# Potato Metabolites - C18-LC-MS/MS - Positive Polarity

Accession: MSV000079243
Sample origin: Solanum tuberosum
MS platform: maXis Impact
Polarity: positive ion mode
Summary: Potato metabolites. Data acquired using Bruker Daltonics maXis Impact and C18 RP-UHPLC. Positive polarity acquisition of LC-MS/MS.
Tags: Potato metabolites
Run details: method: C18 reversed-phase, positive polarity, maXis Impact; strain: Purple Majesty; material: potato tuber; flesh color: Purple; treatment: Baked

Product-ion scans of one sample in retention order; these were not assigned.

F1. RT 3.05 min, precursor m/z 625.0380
331.9531(2.5),351.9613(2.3),393.9695(4.1),413.9770(2.0),415.9697(2.7),455.9872(3.7),475.9927(3.0),477.9880(7.6),540.0057(14.3),541.0074(4.1),558.0128(5.4),622.0290(100.0),623.0303(36.1)

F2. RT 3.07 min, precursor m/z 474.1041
88.0389(12.9),97.0670(9.8),111.0518(9.6),116.0675(6.7),123.0500(7.1),135.0337(7.4),147.1072(7.4),153.0564(6.7),169.1037(6.9),170.0280(6.2),172.1293(9.6),183.1201(11.1),185.1653(9.3),195.0100(100.0),195.0698(6.2),196.0187(19.1),197.0021(8.7),199.0655(6.5),243.0547(8.7),266.1455(8.5),300.9151(6.2),310.9376(6.4),312.8337(7.6),313.9848(7.1),361.1096(6.9),399.2182(6.9),410.2261(6.5),421.9921(7.6)

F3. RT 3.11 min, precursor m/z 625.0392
269.9347(2.1),331.9529(3.1),351.9593(2.0),393.9696(4.6),413.9749(2.9),415.9705(3.1),455.9856(3.5),475.9929(4.3),477.9883(7.4),540.0044(18.3),541.0073(3.5),558.0149(6.3),622.0283(100.0),623.0308(39.5)

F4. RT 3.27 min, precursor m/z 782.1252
110.0719(3.4),117.0706(4.6),142.0840(6.7),143.0729(7.3),144.0800(100.0),145.0832(8.2),146.0808(5.7),147.0793(3.9),160.0980(5.2),161.1063(25.4),162.1127(6.5),303.0504(3.4),329.0155(4.2),336.9639(3.2),351.0161(3.8),394.9154(3.2),415.9727(3.5),449.4436(3.8),450.9303(3.6),462.4991(3.4),490.6846(3.3),519.3322(3.7),533.9148(4.1),569.5119(3.3),606.1794(4.0),622.0285(17.4),623.0400(5.1),632.0677(3.2)

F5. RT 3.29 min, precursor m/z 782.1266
68.8890(3.6),117.0593(3.6),127.0567(2.7),129.0954(4.2),144.0803(100.0),144.1141(4.8),145.0826(19.2),147.0480(3.1),155.0950(4.1),160.0997(7.0),161.1055(18.9),162.1104(7.7),164.0672(3.3),176.0725(2.8),233.0755(3.3),241.0533(3.1),294.9298(3.1),308.0924(4.2),330.0468(2.9),337.9977(3.1),343.9676(3.0),394.2124(3.1),409.4372(3.1),499.9153(3.5),601.1086(2.8),619.4890(6.1),622.0282(30.9),623.0292(3.6)

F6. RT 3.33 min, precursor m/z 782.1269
144.0798(100.0),145.0840(12.2),161.1065(21.9),162.1120(2.7),337.0981(2.5),622.0277(27.8),623.0349(4.6)

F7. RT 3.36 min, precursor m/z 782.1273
144.0805(100.0),145.0835(12.9),161.1067(18.2),162.1080(2.6),622.0278(20.1),623.0292(5.1)

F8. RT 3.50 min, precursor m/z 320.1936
84.0428(11.3),84.0822(19.4),93.0436(9.3),99.0617(7.8),110.0710(100.0),112.0564(8.0),112.0852(10.9),127.0501(9.3),127.0859(7.9),129.1001(20.1),130.0987(10.6),140.0760(7.8),154.0964(7.9),155.0898(16.2),157.1043(14.8),164.1172(9.8),166.0615(10.9),172.0683(9.7),177.0545(10.6),177.1065(11.7),181.0622(12.4),183.1526(8.8),196.1084(17.4),205.1143(7.8),220.1092(13.2),237.1321(8.6),250.1625(9.1),251.1694(7.9)

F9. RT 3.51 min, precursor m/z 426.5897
83.0629(8.4),84.0853(8.4),97.0314(10.7),110.0713(82.5),112.0501(100.0),112.0847(9.3),125.0766(9.4),129.1005(33.3),155.0915(13.1),169.0987(8.9),171.1492(14.2),181.0609(17.0),182.0815(8.3),186.1202(8.5),192.1108(8.6),196.1178(14.6),200.0698(8.0),220.1130(11.2),226.0807(8.3),237.1349(12.2),318.2031(8.3),336.8624(9.8),342.2178(8.5),350.7328(15.3),354.8725(9.0),360.8717(18.6),361.2017(8.6),379.7208(8.5)

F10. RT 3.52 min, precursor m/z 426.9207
86.1020(12.6),92.0615(10.5),110.0715(100.0),111.0723(13.6),112.0511(20.9),112.0839(11.5),115.0886(10.8),120.0557(11.2),129.1003(29.2),130.0574(11.2),138.0635(21.1),155.0931(23.3),163.0404(12.4),166.0625(26.4),171.1494(17.0),198.0906(12.9),209.1440(10.6),237.1335(19.8),238.1415(11.2),249.0950(11.5),299.1622(14.6),342.2190(14.7),350.7330(19.7),359.2366(11.8),360.8784(10.6),361.2065(12.3),399.2454(16.4),407.7549(12.4)

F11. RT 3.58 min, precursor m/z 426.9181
83.0596(8.4),93.0450(8.2),101.0703(6.4),110.0712(100.0),112.0514(8.7),129.1019(18.2),130.0539(6.2),139.0864(6.7),148.0527(6.3),155.0914(12.6),171.1491(13.6),176.0806(6.3),186.1288(11.1),209.1373(7.1),220.1080(8.6),237.1367(9.3),249.0967(7.3),254.1628(6.7),315.2116(8.0),315.7157(10.1),346.1154(6.2),350.7342(12.9),351.2304(10.4),359.2450(6.5),360.8722(8.1),372.7250(6.5),399.7256(9.0),408.2462(7.3)

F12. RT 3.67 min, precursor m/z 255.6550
80.9722(11.5),83.0592(11.3),84.0792(17.1),89.0415(12.9),91.0576(11.3),93.0440(15.9),104.1054(10.3),110.0714(100.0),111.0501(10.3),111.0902(10.5),112.0871(21.6),113.0752(13.3),124.9910(20.6),128.0605(10.5),129.1026(42.5),136.0727(21.0),156.0776(64.5),156.1268(12.3),157.0998(19.8),163.0384(26.2),164.1216(10.7),166.0587(12.1),169.0261(12.5),170.9887(10.3),185.0085(11.9),193.0948(12.1),220.0727(10.3),237.1288(13.3)

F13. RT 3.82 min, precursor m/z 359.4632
83.0597(9.8),84.0430(11.3),84.0819(7.2),93.0464(7.8),110.0716(100.0),110.0949(8.4),111.0766(14.0),112.0890(10.3),115.0849(9.1),120.0787(7.5),129.1017(71.4),136.0770(7.4),137.0777(7.2),139.0981(8.8),155.0918(15.5),164.1145(17.1),166.0604(15.5),183.1469(7.9),186.1230(7.4),195.0248(9.8),209.1387(11.5),237.1326(15.9),253.1337(9.8),254.1569(12.0),271.1796(7.7),325.1946(12.3),342.2127(8.7),351.2410(9.0)

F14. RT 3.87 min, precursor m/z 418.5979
84.0465(46.8),84.0824(31.5),86.0969(57.6),110.0724(43.2),112.0855(45.5),116.0676(36.1),127.0875(32.2),129.1023(99.8),131.1182(45.0),139.0923(29.4),141.0634(36.8),163.0379(30.2),171.1487(100.0),172.1507(28.9),181.0605(33.0),181.1145(32.5),185.1662(82.1),186.1228(48.1),196.1051(32.2),198.0891(38.9),208.0976(29.4),225.1001(35.5),225.1210(30.2),226.0796(47.1),237.1363(31.0),279.1594(38.1),283.1395(30.7),394.1854(30.2)

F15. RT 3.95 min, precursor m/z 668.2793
110.0738(2.3),123.0422(2.5),129.1017(2.4),165.0533(4.3),167.0341(12.2),168.0371(4.5),209.0451(6.6),210.0461(2.2),213.0913(2.2),222.1122(45.5),223.1136(5.2),266.1613(4.4),293.1859(57.0),294.1880(9.3),310.2101(3.0),317.0648(100.0),318.0682(13.2),319.0683(4.4),335.0759(10.9),336.0774(3.2),367.2692(3.5),479.1160(8.5),506.1988(2.5),531.3163(43.1),532.3196(16.4),533.3217(2.3),625.1752(5.6),626.1819(6.4)

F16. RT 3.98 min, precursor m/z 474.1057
86.0963(7.3),102.0645(5.6),110.0727(22.9),129.1014(6.8),138.0601(4.4),143.1174(4.0),147.1129(9.8),149.0033(5.3),157.0968(5.0),159.0782(4.7),161.0611(5.1),166.0446(6.7),175.1196(4.0),185.1649(9.6),195.0106(100.0),196.0141(14.7),197.0075(8.0),200.1348(4.7),207.0895(5.1),209.0917(5.5),213.1618(5.5),215.1360(4.1),223.1607(4.4),225.0984(4.4),225.1656(5.2),252.1389(4.1),312.1588(5.1),317.0677(5.0)

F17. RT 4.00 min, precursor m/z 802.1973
130.0476(7.6),145.0597(7.4),162.0240(11.0),167.0339(63.1),177.0328(13.1),179.0491(28.6),193.0488(5.6),209.0462(21.1),231.0423(10.9),233.0556(11.4),288.0629(5.6),291.0630(6.2),301.0767(6.5),308.0900(38.1),309.0962(6.3),317.0635(19.7),319.0811(8.2),331.0814(100.0),331.1896(5.4),332.0832(24.8),335.0750(46.7),336.0755(9.6),347.0768(8.5),370.2110(5.4),479.1185(7.6),493.1332(12.3),625.1718(7.2),639.1882(10.9)

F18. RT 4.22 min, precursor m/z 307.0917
82.0308(3.1),103.0526(3.1),110.0730(3.9),115.0525(3.4),130.0643(78.3),130.0913(3.3),131.0687(6.6),132.0435(43.0),133.0450(3.4),145.0305(6.6),146.0614(3.1),157.0757(64.5),158.0596(100.0),159.0640(9.7),163.0415(5.4),172.0702(3.0),173.0709(16.9),175.0862(57.1),176.0662(3.3),176.0856(5.9),197.0676(3.6),199.0844(4.0),201.0636(7.3),202.0628(3.0),203.0830(4.4),221.0946(4.7),243.0760(3.7),255.0158(3.9)

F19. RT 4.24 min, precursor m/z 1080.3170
163.0392(100.0),164.0422(10.0),355.1012(33.2),356.1042(6.2),377.0838(2.2)

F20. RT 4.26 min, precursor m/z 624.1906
145.0275(3.3),177.0549(12.8),178.0571(2.3),317.0658(2.0),393.9685(3.4),413.9755(2.0),455.9863(3.4),475.9928(2.7),477.9898(4.7),540.0049(13.8),558.0167(5.1),622.0281(100.0)

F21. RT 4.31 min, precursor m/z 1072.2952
111.0442(4.2),147.0437(57.9),148.0478(6.2),167.0339(100.0),168.0373(10.0),169.0495(7.5),185.0437(7.0),209.0435(6.8),213.0900(6.3),214.0533(8.3),231.1003(4.4),232.0623(6.0),258.0425(26.3),259.0502(4.2),275.0898(6.0),284.0790(5.3),293.1016(54.3),294.1046(9.7),295.0816(5.2),317.0658(14.3),329.0857(12.5),335.0764(24.9),336.0774(3.9),414.1223(6.2),420.0952(9.5),459.1271(23.0),460.1308(7.1),479.1171(5.2)

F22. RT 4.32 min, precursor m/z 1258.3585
147.0429(50.7),167.0338(86.3),168.0367(7.2),179.0482(21.7),189.0329(14.7),209.0439(6.8),213.0908(7.5),233.0570(8.2),275.0895(8.9),289.0478(8.5),290.0810(8.4),293.1008(53.9),294.1054(8.1),308.0906(100.0),309.0930(8.9),315.0618(13.1),317.0655(16.0),329.0851(10.8),335.0753(18.6),418.1279(8.0),444.1057(9.0),459.1279(29.4),460.1317(6.7),479.1180(7.4),600.1823(16.6),804.2102(6.0),966.2654(7.1),1258.3583(8.6)

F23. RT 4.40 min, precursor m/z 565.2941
84.0801(29.3),110.0718(44.4),120.0793(52.8),129.1017(34.4),130.0857(23.3),147.0449(34.2),153.0660(41.7),157.0612(22.5),159.0698(27.9),167.0316(100.0),173.1266(21.1),175.1187(38.5),183.1154(22.5),188.1091(27.6),189.0882(52.8),190.0648(24.4),209.0990(23.0),215.1161(21.7),220.1141(26.0),230.1147(50.4),237.1278(26.6),243.1467(32.8),272.1706(22.5),285.1428(29.8),329.0664(37.9),344.1852(21.9),386.1964(23.6),454.2876(24.9)

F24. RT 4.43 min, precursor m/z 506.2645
86.0949(22.4),110.0709(25.9),119.0495(25.4),129.1009(72.4),131.0824(23.8),141.0640(36.4),141.1033(43.3),147.0429(100.0),163.0377(42.0),167.0319(25.2),169.0966(52.3),169.1324(32.1),173.1290(24.4),175.1173(33.2),191.0818(62.6),197.1291(28.2),215.1410(32.0),226.1553(35.0),240.1340(67.6),243.1351(25.2),268.1653(26.6),272.1247(27.1),307.1262(51.0),317.0640(53.0),325.1376(77.3),362.7426(29.9),363.2462(23.5),457.9962(27.2)

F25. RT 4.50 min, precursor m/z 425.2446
84.0487(26.8),84.0793(36.5),85.0829(34.5),120.0801(69.0),121.0825(22.3),129.1030(100.0),133.0623(25.8),136.0745(31.3),141.1404(20.8),147.0450(43.2),147.0769(36.0),173.1268(27.3),177.0977(28.3),182.1292(21.8),183.1123(58.3),183.1567(25.1),185.1288(22.6),201.1209(26.3),203.0933(26.0),205.0952(26.6),207.1099(59.3),209.1207(22.8),210.1286(24.6),222.1206(21.1),223.1550(25.8),229.1476(23.8),240.1326(35.0),373.2119(21.6)

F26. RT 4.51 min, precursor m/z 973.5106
147.0444(10.7),156.0771(15.8),173.1272(3.8),201.1223(5.0),251.1674(5.0),269.1612(10.1),275.0965(3.9),293.1019(7.8),340.1951(17.6),363.1693(4.7),400.2193(3.7),443.2593(3.8),453.2440(6.1),454.2542(4.2),471.2576(7.9),503.2600(7.4),505.2461(5.6),616.3085(7.5),631.3232(5.3),634.3169(8.4),687.3514(4.7),705.3530(11.2),706.3550(5.1),773.3857(5.5),818.4213(5.2),819.4587(3.6),955.5079(3.7),973.5112(100.0)

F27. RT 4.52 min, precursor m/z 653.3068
101.0737(8.3),115.0852(8.1),119.0493(11.2),129.0996(13.0),136.0752(96.0),137.0755(13.2),147.0434(54.9),148.0439(8.0),167.0333(15.7),175.1182(25.2),183.1124(32.9),183.1498(13.0),201.1228(100.0),202.1259(13.5),211.1440(11.5),226.0839(8.6),229.1160(14.1),251.1024(11.3),262.0662(10.1),275.0956(12.5),279.0951(17.8),317.0687(12.2),318.0817(8.8),353.1105(7.4),359.1161(7.8),368.2271(21.2),385.2530(39.5),556.3168(53.3)

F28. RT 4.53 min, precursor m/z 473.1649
86.0974(8.9),102.0587(3.7),119.0499(7.6),129.1019(14.4),130.0490(28.9),130.0914(3.7),135.0401(4.1),136.0775(6.2),138.0894(4.4),147.0441(100.0),147.0748(18.9),148.0464(11.1),163.0381(12.0),165.0541(5.5),183.1123(13.8),185.1649(4.2),197.1304(4.0),209.0397(4.6),215.1382(4.9),216.1264(3.9),220.0958(20.3),222.1124(13.5),243.1390(4.2),260.1601(7.4),275.0892(6.4),293.1009(3.9),293.1849(5.9),310.2123(11.4)

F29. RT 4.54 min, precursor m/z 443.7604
84.0438(8.9),84.0811(21.0),86.0985(26.7),110.0707(41.7),116.0685(8.7),127.0854(12.7),129.1023(49.9),130.0825(13.3),131.1053(8.4),136.0758(40.4),141.1016(30.3),147.0437(9.8),156.0760(100.0),157.1331(9.9),169.0971(20.4),177.0527(11.7),186.1237(34.5),187.1443(11.9),197.1652(16.9),199.1794(15.9),201.1209(17.0),223.1509(13.6),227.0985(21.0),229.1557(9.2),240.1313(16.1),251.1508(9.1),269.1614(16.9),292.1623(10.5)

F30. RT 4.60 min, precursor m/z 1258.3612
147.0440(70.3),148.0475(7.3),167.0341(100.0),168.0359(12.2),179.0483(26.0),189.0330(18.4),209.0452(10.1),211.0218(7.8),257.0789(8.2),275.0927(15.5),277.0714(7.3),290.0801(6.2),293.1015(92.6),294.1046(11.2),295.0822(7.7),308.0904(90.6),309.0938(13.2),315.0639(18.6),317.0624(9.5),329.0858(11.3),335.0767(29.7),336.0786(6.6),444.1077(11.5),459.1270(39.5),460.1296(12.1),470.1436(9.2),600.1851(11.5),1258.3606(12.0)

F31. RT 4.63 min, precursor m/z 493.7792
83.0497(4.1),110.0712(4.5),111.0451(5.3),119.0493(8.2),120.0813(4.2),129.1021(8.4),130.0494(8.1),147.0430(100.0),147.0735(3.7),148.0473(38.1),149.0509(3.9),165.0575(4.1),175.0383(8.4),201.1228(15.8),202.1271(3.7),203.0025(3.6),205.1000(3.5),207.0651(13.6),229.1178(4.5),257.0341(4.4),258.1433(4.4),293.0998(15.2),294.1050(25.0),295.1039(5.2),332.0772(3.5),391.0713(3.6),409.0821(9.2),427.0888(4.9)

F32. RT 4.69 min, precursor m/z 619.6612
110.0713(24.5),129.1014(12.4),183.1486(14.6),211.1453(8.7),262.1489(8.9),289.9435(11.5),317.0666(8.4),331.9514(18.2),343.1980(13.4),346.7098(11.0),351.9576(15.8),360.7120(8.3),361.2122(11.3),393.9706(26.7),413.9773(22.7),415.9742(12.2),425.2140(13.8),446.7323(23.3),447.2357(10.2),455.9864(29.1),457.9811(9.3),470.2700(13.6),475.9926(26.7),477.9901(43.2),540.0045(100.0),541.0100(9.1),558.0130(38.7),583.3533(8.3)

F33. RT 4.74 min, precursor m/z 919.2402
303.0471(100.0),304.0502(15.5),305.0520(3.0),465.0975(14.2),466.1016(3.5),757.1888(11.6),758.1942(5.6),919.2396(7.0)

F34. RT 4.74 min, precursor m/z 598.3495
84.0809(12.5),121.0808(14.0),129.1022(100.0),130.0835(11.8),130.1045(23.4),136.0745(12.6),147.0426(26.0),163.0400(12.5),169.0938(12.3),173.1259(11.9),175.1185(12.9),181.0557(12.0),186.1233(66.2),187.1289(24.7),197.1266(15.6),201.1224(11.9),205.1282(13.7),226.1156(12.5),270.1896(17.3),300.1561(11.4),317.0634(16.1),317.2185(20.8),392.2240(14.3),495.3187(24.0),505.3068(15.9),523.3226(28.4),590.2763(11.2),598.3481(46.7)

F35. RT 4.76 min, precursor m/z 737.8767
120.0799(6.0),129.1016(7.8),171.1115(8.1),186.1218(4.7),189.0849(4.0),199.1053(6.7),213.0846(12.7),217.1311(12.7),230.1114(100.0),231.1159(13.1),245.1275(9.2),287.1687(3.3),317.0609(5.3),344.1940(4.7),346.1750(4.2),415.1813(5.4),433.2041(3.6),457.2681(3.6),493.2507(4.6),534.2537(3.6),562.2427(4.2),571.3246(4.6),609.3172(3.6),609.8267(3.6),664.3387(3.3),684.3971(3.6),686.3762(4.2),737.8755(31.3)

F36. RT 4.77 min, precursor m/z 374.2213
84.0805(16.3),103.0536(7.2),120.0797(100.0),121.0830(8.2),129.1009(13.7),155.0804(6.1),155.1517(6.3),159.0747(7.9),166.0857(21.7),167.1182(6.5),168.1122(6.6),169.0949(10.6),169.1324(27.2),181.1324(14.9),183.1475(10.2),186.1222(20.6),197.1267(13.1),199.1068(6.5),238.1174(9.0),240.1695(7.0),243.1416(6.7),259.1741(6.1),269.1588(9.3),283.1761(6.5),285.1903(7.3),287.1692(28.7),341.2166(7.2),366.2105(5.7)

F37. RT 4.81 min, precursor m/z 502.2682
110.0709(59.6),120.0815(41.3),129.1018(68.3),159.0755(35.5),169.0602(35.6),169.1331(100.0),175.1197(54.0),177.0546(24.8),187.0713(24.3),195.0876(31.8),197.1282(72.2),199.1418(27.3),203.0648(32.1),219.1489(45.6),224.1018(35.8),227.1158(21.1),247.1429(26.8),257.1602(27.5),262.1504(61.0),270.1122(22.5),296.1971(27.7),310.1138(81.6),321.1558(36.3),358.7231(31.4),366.1762(40.8),421.2567(39.8),423.1986(25.0),425.2128(58.7)

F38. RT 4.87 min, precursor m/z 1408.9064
317.0664(100.0),318.0686(17.5),319.0716(2.5),479.1188(32.0),480.1216(6.1),771.2134(34.0),772.2151(14.7),773.2186(4.4),933.2672(62.6),934.2701(34.2),935.2720(11.6),936.2757(3.2)

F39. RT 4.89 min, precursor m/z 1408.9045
317.0661(100.0),318.0691(16.7),319.0717(2.2),479.1184(32.5),480.1213(8.2),771.2126(31.0),772.2151(13.0),773.2175(4.3),933.2656(57.6),934.2684(28.2),935.2704(10.7),936.2697(2.9)

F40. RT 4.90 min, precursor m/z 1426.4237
147.0406(2.7),293.1029(4.0),317.0662(100.0),318.0691(17.0),319.0692(2.0),335.0730(4.7),479.1180(34.1),480.1229(8.6),481.1229(3.1),771.2132(34.9),772.2151(15.6),773.2191(5.4),933.2675(74.9),934.2696(43.0),935.2703(13.6),936.2678(3.1),964.2826(2.1),973.2620(4.6),974.2646(2.3)

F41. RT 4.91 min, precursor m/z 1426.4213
293.1010(3.1),317.0652(100.0),318.0696(17.5),319.0689(3.0),335.0746(4.5),479.1178(35.6),480.1216(8.8),481.1205(2.5),771.2106(35.1),772.2149(15.3),773.2175(4.6),801.2216(2.4),933.2653(74.4),934.2689(35.1),935.2712(12.0),936.2767(3.6),963.2736(3.6),973.2514(2.4)

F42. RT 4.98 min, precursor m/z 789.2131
83.0472(6.7),86.0992(5.3),111.0420(4.3),129.1002(4.5),147.0417(100.0),148.0461(12.7),149.0501(5.2),151.0332(5.5),165.0533(10.0),167.0316(57.1),168.0329(6.3),169.0457(10.1),173.0545(6.7),195.0259(5.3),209.0409(82.3),210.0462(4.8),213.0865(10.0),257.0804(5.5),275.0901(4.8),293.0991(56.8),294.1028(8.9),317.0612(65.6),318.0636(9.9),319.0595(4.6),333.0576(6.0),335.0708(52.1),336.0735(9.7),771.1870(5.3)

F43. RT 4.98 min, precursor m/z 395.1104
86.0940(23.0),103.0520(26.4),104.0535(14.7),119.0468(39.0),120.0550(15.0),120.0779(48.2),129.0995(22.8),130.1035(19.2),136.0751(28.3),140.0399(17.3),141.0997(27.3),143.1064(20.0),147.0410(93.1),148.0450(24.9),156.1013(21.1),167.0325(100.0),167.0843(16.1),181.0506(17.6),183.1161(32.5),185.0975(17.6),195.0455(18.1),200.1373(33.7),201.1200(60.4),209.0411(43.7),210.0430(29.9),213.0884(17.1),217.0954(20.4),233.0379(15.2)

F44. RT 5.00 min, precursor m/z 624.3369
125.9904(2.1),136.0750(10.1),189.1209(2.4),201.1205(2.6),249.1593(2.6),331.9525(3.1),351.9573(2.9),393.9668(4.5),399.2122(2.3),413.9717(3.6),455.9874(3.7),475.9890(5.0),477.9844(6.7),540.0004(17.5),541.0067(2.1),558.0117(6.2),622.0245(100.0)

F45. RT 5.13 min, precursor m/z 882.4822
86.0955(0.6),116.0706(2.9),147.0447(0.7),177.0580(1.1),181.0478(0.6),185.1638(3.5),186.1665(0.9),213.1596(16.4),214.1613(3.1),226.1641(0.7),228.1262(0.6),229.1544(21.8),230.1572(2.1),243.1283(0.6),281.2216(1.5),293.1020(1.4),312.1196(0.8),317.0623(1.2),326.2427(22.3),327.2460(5.1),328.2440(1.4),441.3071(17.2),442.3100(4.8),443.3154(1.0),615.1108(0.6),866.4904(1.8),871.8223(0.7),882.4814(100.0)

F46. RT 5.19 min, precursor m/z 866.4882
866.3401(0.5),866.4888(100.0),866.6827(0.8)

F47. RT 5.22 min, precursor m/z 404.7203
84.0820(22.8),86.0982(26.8),115.0487(23.0),120.0782(57.4),121.0829(25.1),129.1005(100.0),130.0478(27.4),130.0862(39.7),132.0790(82.9),136.0729(18.9),147.0773(25.3),147.1126(44.0),158.0835(33.1),159.0903(58.0),165.1045(31.9),170.0622(27.0),183.0915(25.1),183.1489(18.9),184.1142(22.0),187.0857(30.9),196.1449(19.8),225.1726(21.0),227.1130(29.2),246.1224(18.9),266.1446(25.7),271.1381(20.4),271.1769(29.0),276.1385(22.0)

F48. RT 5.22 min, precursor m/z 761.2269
129.1012(9.0),136.0748(88.8),137.0788(11.8),147.0434(87.2),156.1003(11.8),183.1127(41.6),201.1227(100.0),202.1262(13.3),229.1170(26.5),244.0922(10.4),249.0381(84.1),250.0428(10.3),275.0899(9.7),279.0971(13.8),293.1012(36.1),346.7122(9.9),411.0924(16.7),446.7341(46.0),447.2369(15.1),449.2302(12.0),489.2772(11.9),489.7767(10.8),503.2750(17.5),679.4184(11.1),684.3564(10.2),754.0601(13.0),754.3917(15.6),754.7267(9.7)

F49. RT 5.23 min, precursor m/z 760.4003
110.0716(11.1),136.0751(61.1),147.0442(45.8),183.1127(22.3),201.1230(79.1),202.1251(9.8),229.1169(19.4),249.0393(35.0),275.0875(12.2),293.1021(13.5),346.7132(25.6),360.7115(12.2),410.7433(9.8),446.7356(100.0),447.2378(41.7),447.7363(17.4),448.2196(11.0),470.2688(12.0),489.2802(25.3),503.2754(31.0),503.7803(13.6),559.8171(12.2),560.3210(10.1),601.3351(15.0),679.4153(10.2),684.3589(9.7),754.0666(10.8),760.3994(15.8)

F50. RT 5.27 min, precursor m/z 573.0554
86.0976(20.5),110.0717(25.1),112.0864(19.9),120.0794(26.2),127.0493(13.1),129.1021(39.6),133.0603(14.3),136.0749(100.0),138.0910(9.6),147.1156(11.2),155.1484(11.3),159.1101(13.5),171.1433(13.3),183.1137(17.1),183.1461(11.4),201.1217(32.6),226.0821(10.1),226.1177(9.5),227.1016(9.4),233.1261(14.0),276.1826(10.2),346.7081(19.2),347.2146(12.2),350.2166(15.3),423.1971(9.9),446.7317(34.4),447.2321(22.0),503.2709(10.0)

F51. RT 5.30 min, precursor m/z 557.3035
86.0972(33.6),110.0691(36.8),120.0791(53.0),129.1000(100.0),132.0793(28.9),136.0709(45.0),141.1037(21.1),143.1146(20.4),157.0956(19.7),159.0923(69.1),169.0955(21.6),170.0537(23.9),170.1534(20.4),173.1270(43.3),186.0869(23.4),186.1196(29.6),203.0815(20.2),226.1156(19.9),229.1438(22.9),233.1230(24.6),269.1188(35.6),271.1321(21.9),284.1638(20.6),292.1675(19.7),371.1842(21.1),371.2340(20.9),385.2121(19.4),494.2350(27.9)
